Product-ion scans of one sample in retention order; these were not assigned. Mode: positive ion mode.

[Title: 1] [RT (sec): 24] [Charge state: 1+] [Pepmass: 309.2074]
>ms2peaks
85.028	0.17
115.038	0.31
165.053	0.12
193.121	0.12
221.116	1.00
253.142	0.66
263.127	0.11
277.179	0.11
291.120	0.10
309.206	0.16

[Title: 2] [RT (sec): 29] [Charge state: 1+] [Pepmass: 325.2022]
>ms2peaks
209.116	0.51
237.111	1.00
251.126	0.05
269.136	0.14
293.172	0.06

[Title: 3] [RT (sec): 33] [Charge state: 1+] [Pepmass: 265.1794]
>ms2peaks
111.089	0.59
153.036	0.38
197.026	1.00
215.938	0.04
218.983	0.09
231.932	0.04
237.018	0.12
259.928	0.07
265.178	0.08

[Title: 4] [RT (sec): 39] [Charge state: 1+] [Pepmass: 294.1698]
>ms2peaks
248.091	0.01
262.105	0.01
276.082	0.01
276.121	0.02
276.162	0.01
277.119	0.01
294.170	1.00

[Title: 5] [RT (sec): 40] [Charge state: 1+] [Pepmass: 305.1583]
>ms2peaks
273.123	0.01
287.105	0.01
287.137	0.01
305.156	1.00

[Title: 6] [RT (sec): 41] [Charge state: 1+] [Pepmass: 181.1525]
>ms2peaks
57.070	0.03
113.096	0.63
181.152	1.00

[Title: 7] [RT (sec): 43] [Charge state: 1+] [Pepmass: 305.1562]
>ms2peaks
187.075	0.01
231.100	0.01
245.115	0.01
259.096	0.02
273.124	0.02
277.083	0.01
277.118	0.02
287.101	0.03
287.131	0.01
305.154	1.00

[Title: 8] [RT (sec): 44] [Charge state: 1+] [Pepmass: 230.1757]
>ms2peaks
114.091	1.00
129.090	0.04
146.117	0.32
230.175	0.03

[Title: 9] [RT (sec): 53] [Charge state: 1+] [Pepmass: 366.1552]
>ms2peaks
277.118	0.19
303.099	0.24
305.111	0.18
307.092	0.17
321.106	0.63
323.122	0.20
331.091	0.23
339.118	0.17
349.102	1.00
349.138	0.49

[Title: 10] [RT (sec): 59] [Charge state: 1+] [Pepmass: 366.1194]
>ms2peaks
277.120	0.16
293.114	0.15
303.098	0.25
307.093	0.13
321.109	0.63
321.145	0.18
331.094	0.21
349.105	1.00
349.142	0.48
350.089	0.14

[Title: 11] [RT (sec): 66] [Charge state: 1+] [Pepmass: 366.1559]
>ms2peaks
277.118	0.19
303.096	0.23
305.114	0.13
307.093	0.23
321.108	0.65
321.144	0.17
322.093	0.13
331.092	0.28
349.104	1.00
349.141	0.53

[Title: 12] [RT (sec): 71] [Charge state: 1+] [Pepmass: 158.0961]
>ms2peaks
97.007	0.09
106.991	0.09
125.002	0.45
130.007	0.02
148.018	0.02
158.096	1.00

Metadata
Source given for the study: environmental samples
MS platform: Q Exactive
Setting: GOSHIP cruise, Pacific, deep water (>500 m)
Material: deep seawater dissolved organic matter
Data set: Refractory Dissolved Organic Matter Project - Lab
